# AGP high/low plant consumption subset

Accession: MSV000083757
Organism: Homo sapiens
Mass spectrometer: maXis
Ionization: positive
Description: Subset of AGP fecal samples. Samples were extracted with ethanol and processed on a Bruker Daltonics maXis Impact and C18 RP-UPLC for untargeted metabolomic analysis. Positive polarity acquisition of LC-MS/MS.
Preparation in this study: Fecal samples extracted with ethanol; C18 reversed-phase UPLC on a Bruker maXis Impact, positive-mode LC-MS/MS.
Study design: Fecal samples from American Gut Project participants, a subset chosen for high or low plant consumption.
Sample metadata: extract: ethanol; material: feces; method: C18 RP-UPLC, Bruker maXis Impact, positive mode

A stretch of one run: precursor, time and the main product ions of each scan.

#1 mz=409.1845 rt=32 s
idx,peak_mz,Rel. Int.
1,409.1837,100.0
2,407.1902,17.1
3,349.1852,2.1
4,350.1935,1.2
5,277.1063,1.1
6,196.1019,1.0
7,233.0812,1.0
8,234.9952,0.9
9,185.1287,0.9
10,398.1401,0.9
11,165.9943,0.8
12,362.7957,0.8
13,391.1617,0.8
14,296.0997,0.8
15,353.0673,0.8
16,188.0716,0.7
17,339.2194,0.7
18,107.0603,0.7

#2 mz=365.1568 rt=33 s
idx,peak_mz,Rel. Int.
1,365.1554,100.0
2,363.1634,33.1
3,247.1898,1.6
4,175.0838,1.5
5,150.0919,1.5
6,226.0717,1.4
7,156.0420,1.4
8,293.1026,1.4
9,168.0640,1.4
10,107.0573,1.3
11,171.0744,1.3
12,160.9871,1.2
13,299.1448,1.2
14,268.0828,1.1
15,235.0881,1.1
16,89.0571,1.1
17,260.1112,1.1
18,154.0537,1.0

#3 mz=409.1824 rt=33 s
idx,peak_mz,Rel. Int.
1,409.1834,100.0
2,407.1877,11.4
3,407.1198,0.7
4,349.1805,0.6

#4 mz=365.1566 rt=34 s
idx,peak_mz,Rel. Int.
1,365.1571,100.0
2,363.1612,22.0
3,305.1556,0.9
4,184.0408,0.9
5,308.7005,0.8
6,347.0575,0.8
7,347.1366,0.8
8,203.1085,0.8
9,167.0201,0.8
10,86.0610,0.8
11,282.1904,0.7
12,127.0872,0.7
13,253.1119,0.7
14,363.0704,0.7
15,167.0794,0.7
16,306.1775,0.7
17,304.1263,0.6
18,319.2049,0.6

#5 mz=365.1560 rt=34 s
idx,peak_mz,Rel. Int.
1,365.1571,100.0
2,363.1596,30.8
3,305.1581,4.5
4,164.1071,1.6
5,294.1133,1.4
6,193.0036,1.3
7,281.1458,1.3
8,170.0273,1.1
9,173.0122,1.1
10,288.3455,1.1
11,114.0646,1.0
12,182.0372,1.0
13,239.0718,1.0
14,363.2739,1.0
15,120.9776,1.0
16,173.1340,1.0
17,136.0597,1.0
18,180.0857,1.0

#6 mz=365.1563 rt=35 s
idx,peak_mz,Rel. Int.
1,365.1558,100.0
2,363.1619,21.0
3,363.0986,1.7
4,305.1602,1.5
5,327.1943,0.8
6,128.0712,0.7
7,338.1994,0.7
8,132.1018,0.7
9,347.1429,0.7
10,339.2135,0.6
11,349.1451,0.6
12,337.2006,0.6
13,204.0842,0.6
14,139.1016,0.6
15,321.1210,0.6
16,357.2352,0.6
17,136.0373,0.5
18,335.7901,0.5

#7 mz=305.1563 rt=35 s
idx,peak_mz,Rel. Int.
1,305.1554,100.0
2,134.0269,60.4
3,88.0200,16.4
4,138.9923,5.3
5,108.9752,4.6
6,184.9765,4.5
7,303.1411,3.5
8,184.0838,2.2
9,257.1519,2.0
10,141.0264,2.0
11,126.0238,1.9
12,238.9182,1.7
13,289.1745,1.7
14,161.0312,1.6
15,174.0740,1.6
16,172.8576,1.6
17,226.0605,1.5
18,226.8885,1.5

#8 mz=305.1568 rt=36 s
idx,peak_mz,Rel. Int.
1,305.1555,100.0
2,134.0258,44.8
3,88.0204,12.6
4,138.9867,10.7
5,184.9759,8.6
6,157.1326,2.1
7,215.1373,1.9
8,303.1213,1.9
9,242.8848,1.8
10,129.1086,1.7
11,130.0855,1.7
12,209.9275,1.7
13,231.0560,1.7
14,105.0811,1.6
15,154.9671,1.6
16,135.0292,1.5
17,168.0817,1.4
18,174.0601,1.4

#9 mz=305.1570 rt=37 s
idx,peak_mz,Rel. Int.
1,305.1573,100.0
2,134.0271,34.7
3,88.0213,10.5
4,184.9751,3.6
5,138.9868,3.1
6,84.0789,2.4
7,148.0599,2.3
8,180.0148,2.2
9,213.1287,1.9
10,114.0371,1.7
11,280.1093,1.7
12,158.0264,1.6
13,170.0820,1.6
14,92.0572,1.6
15,172.1129,1.6
16,216.9479,1.6
17,287.1812,1.5
18,151.0458,1.5

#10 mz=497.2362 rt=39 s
idx,peak_mz,Rel. Int.
1,497.2370,100.0
2,495.2408,11.7
3,494.1996,2.6
4,437.2405,2.2
5,495.1423,1.8
6,495.1848,1.7
7,209.9904,1.5
8,89.0619,1.4
9,195.0612,1.4
10,424.0653,1.3
11,124.0765,1.3
12,111.1172,1.2
13,166.0853,1.2
14,133.0721,1.2
15,450.0700,1.2
16,243.1236,1.2
17,368.1006,1.1
18,369.0909,1.1

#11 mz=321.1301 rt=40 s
idx,peak_mz,Rel. Int.
1,319.1346,100.0
2,321.1316,94.1
3,125.0705,8.0
4,169.0580,5.6
5,302.1415,5.6
6,303.1282,5.0
7,267.1539,4.7
8,80.0208,4.6
9,102.0358,4.5
10,301.1223,4.5
11,147.0742,4.4
12,319.0379,3.8
13,209.0770,3.8
14,261.9745,3.8
15,141.0878,3.7
16,170.0933,3.7
17,258.1312,3.7
18,299.0054,3.5

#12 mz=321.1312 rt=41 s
idx,peak_mz,Rel. Int.
1,319.1357,100.0
2,321.1277,88.5
3,261.1330,9.0
4,86.0933,8.1
5,141.0536,8.1
6,118.8464,7.5
7,180.1583,7.5
8,134.0698,6.7
9,275.1176,6.4
10,249.1745,6.2
11,149.0829,6.1
12,216.1013,5.9
13,218.1410,5.8
14,218.9985,5.6
15,304.1224,5.6
16,116.0676,5.5
17,126.0522,5.5
18,110.0229,5.1

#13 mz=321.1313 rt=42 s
idx,peak_mz,Rel. Int.
1,319.1375,100.0
2,321.1335,77.9
3,173.1266,8.9
4,170.9953,5.7
5,261.1268,4.9
6,201.1219,4.7
7,162.0550,4.6
8,187.9774,4.6
9,171.1453,4.2
10,303.1386,4.2
11,184.1063,4.0
12,162.0098,3.9
13,203.0953,3.7
14,233.1073,3.5
15,259.9523,3.5
16,274.1791,3.5
17,111.0538,3.5
18,207.0539,3.5

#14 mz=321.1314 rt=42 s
idx,peak_mz,Rel. Int.
1,319.1359,100.0
2,321.1299,82.3
3,261.1314,22.2
4,302.1409,9.6
5,303.1480,9.3
6,181.0866,7.0
7,242.1076,6.3
8,203.0827,5.3
9,168.0641,5.2
10,121.0144,5.1
11,154.9411,4.9
12,229.9501,4.9
13,133.0329,4.6
14,159.0768,4.6
15,175.1043,4.5
16,82.0515,4.2
17,173.1233,4.1
18,129.0974,3.9

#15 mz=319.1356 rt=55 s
idx,peak_mz,Rel. Int.
1,319.1364,100.0
2,136.0754,14.2
3,229.0321,13.7
4,255.1404,13.4
5,267.1281,12.4
6,214.1658,11.9
7,187.0954,10.8
8,158.0897,10.6
9,161.0657,10.6
10,172.0955,10.6
11,84.9562,10.3
12,200.0774,10.1
13,250.9975,10.1
14,169.0652,9.8
15,171.0113,9.5
16,225.0476,9.5
17,143.1234,9.3
18,317.1718,9.3

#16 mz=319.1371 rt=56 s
idx,peak_mz,Rel. Int.
1,319.1335,100.0
2,148.0377,19.4
3,272.1211,18.8
4,86.0985,18.6
5,88.0354,14.7
6,199.0723,14.1
7,316.0734,13.3
8,315.0645,12.2
9,75.0441,11.9
10,83.0844,11.6
11,194.0282,11.6
12,211.0885,11.6
13,283.0114,10.8
14,267.8756,10.5
15,295.8790,10.5
16,134.9424,10.2
17,262.1285,10.0
18,176.1239,9.7

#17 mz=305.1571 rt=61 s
idx,peak_mz,Rel. Int.
1,305.1569,100.0
2,86.0966,4.0
3,132.0627,3.8
4,303.2265,3.6
5,132.1019,3.5
6,238.0141,2.8
7,303.1879,2.7
8,241.9358,2.5
9,81.0368,2.4
10,122.0636,2.3
11,216.0439,2.2
12,87.0535,2.1
13,303.1364,2.1
14,136.0402,2.0
15,176.9819,2.0
16,285.1719,2.0
17,200.9849,2.0
18,153.0248,1.9

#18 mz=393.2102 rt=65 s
idx,peak_mz,Rel. Int.
1,393.2141,100.0
2,149.0247,13.6
3,347.1877,12.2
4,329.1856,10.6
5,391.1859,9.9
6,365.1976,9.8
7,391.1480,7.6
8,281.1200,7.5
9,196.1012,7.3
10,177.0126,7.2
11,214.1065,7.2
12,199.1684,7.0
13,190.0848,6.9
14,350.9680,6.7
15,169.0520,6.6
16,198.1129,6.6
17,241.0278,6.1
18,325.1436,6.0

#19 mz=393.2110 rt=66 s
idx,peak_mz,Rel. Int.
1,393.2098,100.0
2,149.0232,25.3
3,347.1875,18.6
4,365.1942,5.3
5,188.0125,4.9
6,276.9854,4.0
7,352.8710,3.7
8,114.0882,3.5
9,165.0373,3.5
10,185.0212,3.4
11,275.0624,3.4
12,329.1864,3.4
13,201.1257,3.3
14,117.0511,3.2
15,279.1331,3.2
16,355.1033,3.2
17,289.0476,3.1
18,335.1767,3.0

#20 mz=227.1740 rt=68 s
idx,peak_mz,Rel. Int.
1,114.0905,100.0
2,124.0741,14.4
3,194.1290,14.4
4,180.0699,13.1
5,218.0020,13.1
6,141.9998,12.4
7,117.9735,11.7
8,86.0931,11.4
9,190.0853,11.1
10,186.9968,9.7
11,151.9708,9.4
12,119.9779,9.1
13,165.9978,9.1
14,184.9911,8.4
15,181.0332,8.1
16,182.1489,5.4

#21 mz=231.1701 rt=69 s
idx,peak_mz,Rel. Int.
1,86.0952,100.0
2,231.1675,57.9
3,184.1228,8.4
4,100.9409,6.2
5,102.0360,6.2
6,114.0905,6.2
7,129.0262,6.2
8,183.0622,6.2
9,207.9388,6.2
10,185.1596,6.1
11,214.0295,6.1
12,123.1178,5.9
13,143.1191,5.9
14,167.1131,5.6
15,89.0412,5.4
16,122.9677,5.4
17,123.0825,5.4
18,132.0947,5.4

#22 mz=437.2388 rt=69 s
idx,peak_mz,Rel. Int.
1,437.2350,100.0
2,435.2241,20.0
3,273.1273,9.8
4,343.9647,8.8
5,127.0762,7.8
6,217.0221,7.3
7,236.9870,7.3
8,371.1192,7.3
9,185.8749,6.7
10,350.0117,6.5
11,179.9780,6.2
12,159.0015,6.0
13,283.1823,5.8
14,347.0047,5.8
15,76.0398,5.7
16,133.0498,5.5
17,138.9818,5.3
18,203.0546,5.3

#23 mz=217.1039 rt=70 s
idx,peak_mz,Rel. Int.
1,217.1036,100.0
2,144.0793,17.3
3,97.9887,11.8
4,147.9683,10.5
5,84.0457,10.0
6,175.9689,10.0
7,205.0522,10.0
8,86.1068,9.2
9,162.1354,8.4
10,119.0484,7.3
11,173.0817,7.3
12,199.0253,7.3
13,154.1164,5.5
14,188.0751,5.5
15,175.0991,4.5

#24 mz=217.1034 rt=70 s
idx,peak_mz,Rel. Int.
1,217.1023,100.0
2,144.0784,20.3
3,123.0449,14.0
4,156.1824,13.6
5,137.1324,13.3
6,184.9324,11.4
7,171.0859,11.1
8,179.0261,10.5
9,104.9808,10.2
10,141.0176,8.9
11,152.9955,8.6
12,128.1045,7.9
13,170.1500,7.9

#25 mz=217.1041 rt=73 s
idx,peak_mz,Rel. Int.
1,122.0624,100.0
2,155.0608,100.0
3,172.1353,71.7
4,205.0165,64.2
5,141.0016,60.4
6,144.0787,58.5
7,144.9819,43.4
8,192.9556,30.2
9,205.0797,22.6

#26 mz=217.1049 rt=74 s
idx,peak_mz,Rel. Int.
1,217.1038,100.0
2,172.1332,16.1
3,147.0696,13.1
4,144.0758,10.4
5,173.0741,9.3
6,92.9068,9.0
7,104.0683,9.0
8,170.1172,8.4
9,78.9487,8.2
10,172.0628,8.2
11,122.0705,7.4
12,155.0629,7.4

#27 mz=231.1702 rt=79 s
idx,peak_mz,Rel. Int.
1,86.0953,100.0
2,231.1714,51.1
3,132.0998,15.6
4,184.1276,8.8
5,114.0674,7.8
6,185.1701,6.4
7,149.0568,5.8
8,150.1445,5.4
9,191.0892,5.4
10,190.0405,5.0
11,227.0074,4.9
12,186.9211,4.7
13,213.0786,4.7
14,137.0760,4.4
15,129.1022,4.1
16,110.9974,4.0
17,151.9070,3.8
18,158.0954,3.8

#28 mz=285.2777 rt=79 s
idx,peak_mz,Rel. Int.
1,285.2801,100.0
2,142.0986,77.2
3,136.0116,74.3
4,135.1154,67.6
5,247.2333,59.1
6,107.0575,55.3
7,116.0702,52.4
8,229.2236,47.6
9,129.0952,42.9
10,124.0862,41.9
11,234.0928,41.9
12,147.0483,37.2
13,123.0547,36.2
14,126.1022,36.2
15,89.0564,35.2
16,249.1731,35.2
17,220.0494,34.3
18,239.1385,34.3

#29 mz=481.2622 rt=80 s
idx,peak_mz,Rel. Int.
1,481.2612,100.0
2,336.1804,14.8
3,283.2757,10.0
4,258.8217,9.3
5,297.0994,9.1
6,239.0558,8.9
7,149.1031,7.3
8,339.1819,7.1
9,358.4026,6.9
10,313.8280,6.6
11,300.0096,6.4
12,436.2409,6.4
13,233.1467,6.0
14,397.9107,6.0
15,146.0578,5.9
16,161.0536,5.9
17,418.1968,5.9
18,197.0912,5.5

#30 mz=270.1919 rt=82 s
idx,peak_mz,Rel. Int.
1,270.1931,100.0
2,138.1286,32.3
3,211.1425,30.2
4,89.0587,15.0
5,98.0603,13.5
6,177.1141,12.6
7,261.1117,12.4
8,100.0457,11.2
9,160.0447,11.2
10,183.1520,11.0
11,110.0712,10.5
12,133.0822,10.0
13,179.1373,9.8
14,173.0751,9.6
15,254.1328,8.9
16,135.1135,8.6
17,212.1475,8.6
18,239.1445,8.6

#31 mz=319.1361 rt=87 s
idx,peak_mz,Rel. Int.
1,319.1330,100.0
2,245.2085,24.2
3,159.0941,22.0
4,290.0318,15.6
5,169.9297,14.0
6,174.1369,14.0
7,214.0467,13.7
8,255.1262,13.7
9,173.1337,13.4
10,96.9401,12.7
11,317.2405,12.7
12,174.0221,12.4
13,287.9057,12.4
14,195.9654,11.8
15,289.0381,11.8
16,132.0779,11.5
17,317.1660,11.1
18,235.1080,10.8

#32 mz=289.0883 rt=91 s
idx,peak_mz,Rel. Int.
1,289.0896,100.0
2,171.1116,10.7
3,287.1425,9.5
4,231.0848,8.9
5,212.9823,8.2
6,238.9218,7.8
7,107.0466,7.2
8,208.9889,6.9
9,265.0999,6.9
10,132.0196,6.8
11,128.9630,6.6
12,187.0146,6.2
13,238.1378,5.9
14,131.0539,5.5
15,258.0235,5.4
16,131.9779,4.9
17,207.0560,4.7
18,226.8925,4.7

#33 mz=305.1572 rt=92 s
idx,peak_mz,Rel. Int.
1,305.1564,100.0
2,303.1138,4.2
3,245.1252,3.4
4,159.0640,2.5
5,217.1300,2.4
6,177.9931,2.2
7,97.0648,2.1
8,263.8963,2.1
9,146.0615,2.1
10,246.1334,2.1
11,276.8957,2.0
12,95.0854,1.9
13,133.1010,1.8
14,242.9442,1.8
15,211.9816,1.8
16,286.9233,1.8
17,148.0662,1.7
18,267.1314,1.7

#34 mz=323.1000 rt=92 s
idx,peak_mz,Rel. Int.
1,277.0956,100.0
2,321.1490,37.5
3,303.1339,28.6
4,305.8764,17.8
5,232.9881,17.1
6,209.0766,16.2
7,251.0793,14.6
8,171.1398,13.6
9,319.0385,13.6
10,297.0254,13.3
11,122.0866,13.0
12,285.1301,13.0
13,201.1021,12.7
14,181.9023,12.4
15,278.0987,12.4
16,163.0433,11.7
17,218.1329,11.4
18,251.1465,11.4

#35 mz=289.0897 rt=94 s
idx,peak_mz,Rel. Int.
1,107.0464,100.0
2,139.0686,74.4
3,194.9752,58.6
4,111.1158,53.7
5,148.0808,52.5
6,172.1200,47.6
7,242.0144,47.6
8,231.0858,43.9
9,243.0601,42.7
10,206.1274,41.5
11,264.9077,41.5
12,271.1786,41.5
13,209.9544,40.2
14,287.1108,40.2
15,96.0820,39.0
16,271.1053,39.0
17,180.9924,37.8
18,115.0892,36.6

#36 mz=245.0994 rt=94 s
idx,peak_mz,Rel. Int.
1,245.0974,100.0
2,197.0128,14.2
3,226.1738,13.4
4,85.0974,11.2
5,111.0678,11.0
6,121.0658,11.0
7,99.0475,10.4
8,165.0746,9.9
9,188.9676,9.9
10,104.0539,9.6
11,112.0713,9.6
12,197.0699,9.6
13,169.0969,9.3
14,177.0178,8.8
15,168.0820,7.9
16,131.9905,7.7
17,226.0911,7.7
18,150.9677,7.4

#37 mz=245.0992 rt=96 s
idx,peak_mz,Rel. Int.
1,245.0984,100.0
2,156.0767,22.4
3,172.9097,10.4
4,227.0296,9.2
5,199.0520,8.9
6,142.0253,8.2
7,165.1380,8.2
8,154.0737,7.8
9,145.0712,7.3
10,225.1249,6.4
11,197.1277,5.6
12,158.0300,5.2
13,96.0414,4.7

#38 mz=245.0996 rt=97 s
idx,peak_mz,Rel. Int.
1,245.1030,100.0
2,144.9730,12.3
3,219.1536,10.4
4,114.9571,7.9
5,120.0761,7.4
6,156.0813,7.4
7,84.9602,7.2
8,184.0399,7.2
9,144.0778,7.0
10,165.0620,6.0
11,192.0482,6.0
12,97.9877,5.3
13,230.0744,5.3
14,145.0379,3.9

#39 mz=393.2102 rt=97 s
idx,peak_mz,Rel. Int.
1,393.2097,100.0
2,223.9804,8.8
3,347.1820,8.2
4,357.2039,7.5
5,355.0656,7.3
6,165.0325,6.6
7,304.1529,6.3
8,260.1052,6.1
9,354.0099,6.0
10,279.1499,5.5
11,290.1035,5.5
12,322.2231,5.4
13,83.0822,5.2
14,226.9556,5.2
15,309.1512,5.1
16,391.1697,5.1
17,183.0458,4.9
18,221.0340,4.6

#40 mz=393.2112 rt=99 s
idx,peak_mz,Rel. Int.
1,393.2085,100.0
2,391.1924,8.1
3,347.1932,7.4
4,268.9792,5.4
5,260.9684,4.9
6,165.0968,4.7
7,259.0306,4.6
8,287.1318,4.6
9,329.1872,4.5
10,182.1037,4.4
11,183.1103,4.4
12,212.1239,4.3
13,149.0236,4.0
14,329.1678,3.9
15,166.0876,3.7
16,216.0788,3.7
17,224.1169,3.7
18,332.8517,3.7

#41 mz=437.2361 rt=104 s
idx,peak_mz,Rel. Int.
1,437.2365,100.0
2,256.9237,11.4
3,199.1713,11.2
4,416.9932,10.2
5,161.1030,9.8
6,379.1801,9.8
7,133.0813,9.1
8,327.8010,8.9
9,400.1313,8.9
10,143.0357,8.7
11,347.1907,7.3
12,236.9702,6.9
13,117.9706,6.7
14,244.0929,6.7
15,377.2691,6.3
16,157.0801,6.1
17,261.9644,6.1
18,131.0696,5.7

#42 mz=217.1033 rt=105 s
idx,peak_mz,Rel. Int.
1,217.1049,100.0
2,144.0775,25.5
3,192.9575,9.6
4,200.1247,8.6
5,160.9847,7.0
6,176.0973,7.0
7,97.0992,6.4
8,91.0521,6.1

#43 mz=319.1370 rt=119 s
idx,peak_mz,Rel. Int.
1,319.1341,100.0
2,261.1332,10.6
3,217.0211,6.7
4,196.0760,5.3
5,191.1175,5.2
6,198.0639,5.2
7,206.0829,5.1
8,162.9861,4.9
9,228.0905,4.9
10,197.0562,4.8
11,217.1064,4.8
12,316.9066,4.8
13,182.1064,4.5
14,199.1041,4.5
15,155.1001,4.4
16,173.0714,4.4
17,200.1800,4.4
18,151.0256,4.3

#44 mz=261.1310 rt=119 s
idx,peak_mz,Rel. Int.
1,261.1306,100.0
2,188.0722,27.4
3,170.0588,13.2
4,121.0258,9.6
5,257.9403,8.5
6,101.1044,7.9
7,124.0643,7.4
8,84.0782,7.0
9,226.1400,7.0
10,184.0235,6.8
11,226.1036,6.0
12,174.0464,5.7
13,259.2051,4.7
14,132.0573,4.5
15,242.1772,4.3
16,189.0759,3.6

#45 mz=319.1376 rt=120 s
idx,peak_mz,Rel. Int.
1,319.1373,100.0
2,199.1739,8.0
3,242.0830,5.5
4,109.0992,5.2
5,300.3261,5.0
6,106.0636,4.8
7,218.0029,4.5
8,118.0648,4.1
9,224.0924,4.0
10,166.0877,3.9
11,176.9459,3.8
12,219.0084,3.8
13,271.0411,3.8
14,116.0721,3.7
15,223.0545,3.7
16,264.8745,3.7
17,153.0499,3.6
18,199.0745,3.6

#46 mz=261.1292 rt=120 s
idx,peak_mz,Rel. Int.
1,261.1302,100.0
2,188.0725,49.1
3,170.0610,21.7
4,244.1419,11.6
5,111.9713,11.1
6,172.0787,10.8
7,86.0933,9.6
8,216.1250,8.8
9,165.1088,7.6
10,171.0908,7.6
11,180.0613,7.3
12,218.9371,7.3
13,236.9488,6.8
14,237.0533,5.8
15,256.0065,4.8

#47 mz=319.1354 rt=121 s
idx,peak_mz,Rel. Int.
1,319.1382,100.0
2,303.1388,10.6
3,261.1260,7.9
4,152.0733,6.1
5,317.2180,5.9
6,167.0942,5.7
7,190.0386,4.9
8,251.0562,4.7
9,187.1431,4.6
10,212.0873,4.6
11,312.9000,4.6
12,257.2517,4.1
13,147.1143,4.0
14,301.8718,4.0
15,229.1226,3.9
16,157.0891,3.8
17,168.0810,3.8
18,290.1028,3.8

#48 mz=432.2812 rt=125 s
idx,peak_mz,Rel. Int.
1,415.2513,100.0
2,89.0611,33.4
3,177.1139,15.0
4,271.9021,15.0
5,352.0158,14.4
6,135.0518,13.4
7,371.2336,13.4
8,283.1761,13.1
9,287.0898,12.8
10,342.1681,12.2
11,156.1605,11.6
12,174.0395,11.6
13,370.3525,11.6
14,416.2528,11.2
15,156.0374,10.9
16,312.1359,10.6
17,315.1616,10.6
18,233.0833,10.3

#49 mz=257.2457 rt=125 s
idx,peak_mz,Rel. Int.
1,163.9956,100.0
2,170.9134,93.9
3,203.1793,73.5
4,240.1453,67.3
5,249.0406,59.2
6,135.1153,53.1
7,229.1088,49.0
8,221.2247,44.9
9,89.0572,40.8
10,148.9825,40.8
11,140.0523,22.4

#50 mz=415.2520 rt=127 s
idx,peak_mz,Rel. Int.
1,89.0594,100.0
2,133.0861,67.6
3,165.0718,27.3
4,381.1073,26.9
5,268.0643,22.7
6,413.2626,22.3
7,177.1183,21.9
8,349.1823,21.9
9,87.0420,20.6
10,355.2128,20.6
11,221.0917,20.2
12,221.1416,18.5
13,267.0699,18.1
14,281.0836,17.7
15,413.1222,17.7
16,271.0263,17.2
17,166.0795,16.8
18,200.1354,16.8

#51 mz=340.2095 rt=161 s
idx,peak_mz,Rel. Int.
1,89.0587,100.0
2,133.0850,70.5
3,177.1120,23.8
4,102.0670,22.4
5,80.0538,20.7
6,124.0799,15.9
7,155.0993,11.7
8,90.0620,8.6
9,146.0942,8.5
10,87.0428,6.8
11,134.0878,6.7
12,111.0725,5.0
13,107.0695,5.0
14,131.0703,3.7
15,338.1766,3.2
16,178.1157,2.5
17,221.1376,2.5
18,164.1047,2.1

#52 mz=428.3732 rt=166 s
idx,peak_mz,Rel. Int.
1,89.0819,100.0
2,133.1202,99.7
3,177.1579,29.1
4,80.0749,22.5
5,124.1122,22.3
6,102.0933,22.1
7,146.1323,15.4
8,155.1383,14.2
9,87.0654,10.7
10,131.1029,8.2
11,144.1132,7.7
12,166.1323,7.6
13,111.1013,6.0
14,175.1412,4.9
15,221.1945,4.9
16,239.2121,4.8
17,134.1209,4.5
18,199.1769,3.9

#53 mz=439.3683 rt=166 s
idx,peak_mz,Rel. Int.
1,89.0818,100.0
2,437.3491,91.8
3,133.1196,75.0
4,177.1578,37.7
5,144.1139,27.2
6,166.1330,23.1
7,87.0666,12.8
8,102.0925,11.5
9,221.1954,11.4
10,188.1528,10.3
11,124.1126,8.8
12,283.2486,8.6
13,155.1401,7.5
14,90.0865,5.4
15,80.0744,5.4
16,134.1235,4.9
17,146.1331,4.8
18,178.1619,4.5

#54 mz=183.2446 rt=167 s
idx,peak_mz,Rel. Int.
1,85.1081,100.0
2,121.1275,10.8
3,136.1511,10.5
4,100.1243,8.9
5,164.1559,6.1
6,165.1912,3.6
7,172.1995,3.0

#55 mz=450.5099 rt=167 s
idx,peak_mz,Rel. Int.
1,89.1054,100.0
2,133.1546,89.8
3,177.2043,32.3
4,124.1454,21.0
5,80.0953,18.8
6,155.1790,15.8
7,87.0888,15.4
8,102.1198,14.8
9,144.1517,7.9
10,146.1712,7.9
11,221.2514,6.1
12,134.1580,5.6
13,107.1234,5.5
14,111.1295,4.7
15,447.4741,4.6
16,164.1933,4.6
17,166.1775,4.3
18,117.1499,4.3

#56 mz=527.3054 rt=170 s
idx,peak_mz,Rel. Int.
1,525.2875,100.0
2,89.0586,79.7
3,133.0844,76.6
4,177.1122,31.9
5,144.0776,26.8
6,166.0898,21.3
7,188.1028,19.1
8,221.1383,11.1
9,210.1164,10.8
10,87.0441,8.9
11,155.0997,7.0
12,102.0675,6.5
13,131.0680,5.9
14,524.2756,4.9
15,107.0701,4.5
16,90.0625,4.2
17,175.0939,4.1
18,134.0899,4.0

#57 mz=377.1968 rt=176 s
idx,peak_mz,Rel. Int.
1,137.0601,100.0
2,163.0756,25.5
3,138.0621,10.8
4,217.1199,8.4
5,341.1729,6.5
6,131.0488,5.7
7,122.0355,5.0
8,177.0894,4.1
9,107.0484,4.0
10,145.0645,3.7
11,185.0957,3.7
12,218.1221,3.1
13,177.1212,2.9
14,215.1301,2.8
15,301.1550,2.7
16,342.1802,2.7
17,227.2031,2.6
18,375.1767,2.6

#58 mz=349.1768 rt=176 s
idx,peak_mz,Rel. Int.
1,257.1286,100.0
2,303.1353,77.0
3,285.1220,63.1
4,301.1169,47.8
5,283.1070,37.7
6,331.1636,29.3
7,226.0741,25.7
8,229.1305,24.2
9,304.1330,22.8
10,255.1130,21.0
11,241.0978,18.2
12,213.1023,14.9
13,258.1328,14.6
14,169.0764,13.7
15,133.0867,13.6
16,227.0821,13.6
17,215.1264,13.1
18,228.0890,12.9

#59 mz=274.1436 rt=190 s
idx,peak_mz,Rel. Int.
1,274.1434,100.0
2,189.0536,43.7
3,123.0432,17.8
4,115.0552,15.1
5,161.0621,8.1
6,190.0587,7.5
7,133.0641,6.7
8,147.0483,6.3
9,143.0500,5.8
10,171.0403,5.6
11,272.1219,5.2
12,135.1145,4.3
13,112.0768,3.6
14,86.0969,3.5
15,101.0579,2.9
16,116.0602,2.6
17,272.0581,2.6
18,120.0790,2.4

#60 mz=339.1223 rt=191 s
idx,peak_mz,Rel. Int.
1,177.0547,100.0
2,147.0424,68.2
3,145.0286,31.1
4,119.0475,22.7
5,178.0575,19.3
6,148.0464,15.4
7,149.0591,14.5
8,339.1239,12.5
9,117.0325,12.4
10,255.0993,12.0
11,137.0600,10.2
12,195.0782,7.5
13,107.0489,6.3
14,144.1096,6.1
15,91.0531,5.8
16,131.0492,5.8
17,163.0406,4.3
18,219.1385,4.2

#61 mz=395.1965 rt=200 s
idx,peak_mz,Rel. Int.
1,289.1554,100.0
2,395.1963,36.2
3,229.1339,30.5
4,107.0480,22.9
5,290.1575,20.7
6,393.1813,7.6
7,152.0719,5.5
8,201.1373,4.9
9,226.1207,4.8
10,177.0534,4.4
11,272.1283,4.1
12,273.1211,4.0
13,230.1389,3.5
14,134.0592,3.4
15,271.1228,3.3
16,261.1576,3.3
17,212.1062,3.1
18,214.1115,3.1

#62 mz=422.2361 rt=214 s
idx,peak_mz,Rel. Int.
1,317.1580,100.0
2,247.0780,17.7
3,235.0768,16.9
4,422.2369,16.5
5,363.1584,15.5
6,221.0614,15.4
7,364.1707,13.2
8,318.1606,10.8
9,319.1586,9.3
10,284.1758,8.9
11,223.0827,7.3
12,214.1022,7.1
13,223.1711,6.9
14,177.0570,6.5
15,90.0371,6.4
16,248.0795,6.0
17,81.0673,5.9
18,83.0844,5.9

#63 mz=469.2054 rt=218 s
idx,peak_mz,Rel. Int.
1,469.2051,100.0
2,467.2251,23.9
3,147.1170,21.1
4,409.1801,20.9
5,120.0878,6.2
6,91.0521,6.2
7,119.0849,5.6
8,407.1960,5.2
9,79.0533,4.9
10,105.0703,4.0
11,255.0609,2.8
12,410.1837,2.7
13,159.1171,2.7
14,101.0568,2.4
15,289.1793,2.3
16,467.3014,2.3
17,467.1477,2.1
18,92.0589,2.1

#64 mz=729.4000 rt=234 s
idx,peak_mz,Rel. Int.
1,339.1225,100.0
2,255.1014,38.7
3,147.0433,32.2
4,177.0543,28.0
5,340.1257,19.7
6,223.0748,12.4
7,145.0285,8.1
8,256.1039,5.7
9,119.0486,4.7
10,131.0491,4.6
11,151.0753,4.0
12,178.0573,2.8
13,149.0599,2.8
14,148.0457,2.5
15,219.0662,2.4
16,341.1290,2.3
17,161.0594,2.2
18,245.0788,2.1

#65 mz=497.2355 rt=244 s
idx,peak_mz,Rel. Int.
1,497.2361,100.0
2,495.2566,94.4
3,435.2367,17.4
4,437.2134,16.1
5,171.1348,7.8
6,175.1502,5.4
7,119.0833,4.4
8,438.2168,4.4
9,375.2126,3.5
10,133.1018,3.2
11,377.1890,2.8
12,105.0703,2.7
13,87.0424,2.6
14,436.2339,2.2
15,448.1471,2.1
16,131.0853,2.0
17,95.0865,2.0
18,423.3246,2.0

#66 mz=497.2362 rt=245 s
idx,peak_mz,Rel. Int.
1,497.2346,100.0
2,495.2562,95.3
3,435.2374,19.0
4,437.2137,11.0
5,171.1382,8.2
6,175.1470,6.4
7,377.1889,4.9
8,315.1915,4.8
9,436.2351,4.4
10,119.0843,4.1
11,95.0862,3.7
12,105.0706,3.0
13,133.0985,2.8
14,107.0865,2.6
15,494.2389,2.6
16,438.2175,2.5
17,93.0703,2.5
18,135.1138,2.4

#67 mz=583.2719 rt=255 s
idx,peak_mz,Rel. Int.
1,581.2926,100.0
2,583.2734,82.6
3,171.1376,23.7
4,521.2727,10.9
5,523.2502,8.6
6,87.0426,7.5
7,133.0848,4.8
8,341.2113,4.2
9,95.0826,3.9
10,145.1003,3.8
11,177.1097,3.8
12,159.1145,3.4
13,522.2711,3.2
14,117.0698,3.2
15,201.1647,2.9
16,261.1838,2.8
17,121.1031,2.7
18,401.2280,2.7

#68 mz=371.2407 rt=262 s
idx,peak_mz,Rel. Int.
1,371.2402,100.0
2,177.0541,20.6
3,285.1115,12.1
4,145.0281,6.3
5,369.1338,5.1
6,178.0582,3.1
7,161.0594,2.5
8,117.0330,2.3
9,245.0798,2.2
10,286.1154,2.2
11,151.0754,2.1
12,175.0745,1.8
13,137.0601,1.8
14,151.0388,1.7
15,219.0648,1.7
16,149.0601,1.4
17,253.0851,0.9
18,146.0311,0.8

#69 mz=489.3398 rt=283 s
idx,peak_mz,Rel. Int.
1,489.3401,100.0
2,134.0263,17.6
3,88.0215,3.9
4,316.1936,1.9
5,135.0272,1.5
6,89.0604,1.4
7,138.9870,1.4
8,183.1747,1.3
9,133.0847,1.2
10,305.9959,1.1
11,184.9763,1.0
12,446.2868,0.8
13,124.0802,0.7
14,270.2057,0.7
15,419.1769,0.6
16,136.0217,0.6
17,317.1931,0.5

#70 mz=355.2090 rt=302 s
idx,peak_mz,Rel. Int.
1,355.2084,100.0
2,353.1942,16.0
3,353.1563,5.9
4,177.1647,5.1
5,81.0681,4.0
6,152.0720,3.0
7,293.1661,2.7
8,247.1714,2.7
9,275.2552,2.4
10,296.2343,2.4
11,161.1433,2.3
12,135.1130,2.2
13,217.1905,2.2
14,243.1784,2.1
15,307.7346,2.1
16,137.0799,2.0
17,266.2773,2.0
18,285.0152,2.0

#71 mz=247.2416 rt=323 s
idx,peak_mz,Rel. Int.
1,247.2428,100.0
2,135.1154,19.2
3,121.1018,17.5
4,109.0964,9.6
5,107.0839,8.1
6,165.1605,6.8
7,95.0824,5.2
8,79.0531,5.2
9,163.1449,5.0
10,151.1442,4.8
11,149.1301,4.3
12,81.0715,4.2
13,123.1146,4.2
14,133.1014,3.7
15,191.1818,3.6
16,177.1607,3.6
17,93.0673,3.5
18,210.0311,3.2

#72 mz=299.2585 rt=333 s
idx,peak_mz,Rel. Int.
1,141.1272,100.0
2,299.2588,82.4
3,253.2525,62.6
4,97.1004,32.2
5,281.2481,30.8
6,245.2267,30.7
7,263.2369,28.4
8,123.1166,23.6
9,81.0689,23.3
10,83.0847,22.2
11,111.1158,20.0
12,95.0848,19.5
13,109.1008,17.4
14,107.0846,12.2
15,254.2552,11.7
16,235.2430,11.6
17,125.1315,11.6
18,179.1431,9.4

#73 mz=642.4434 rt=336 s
idx,peak_mz,Rel. Int.
1,227.2005,100.0
2,642.4434,22.3
3,228.2043,15.5
4,639.3411,8.7
5,640.3413,4.8
6,89.0586,3.8
7,133.0866,3.5
8,205.1056,3.4
9,285.2585,3.4
10,177.1117,2.6
11,145.1004,2.5

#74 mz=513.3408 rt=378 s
idx,peak_mz,Rel. Int.
1,513.3407,100.0
2,142.9389,1.7
3,438.2867,1.4
4,255.2330,1.2
5,333.2785,0.9
6,369.2287,0.9
7,95.0860,0.6
8,382.2206,0.6
9,511.3148,0.6
10,133.0850,0.5
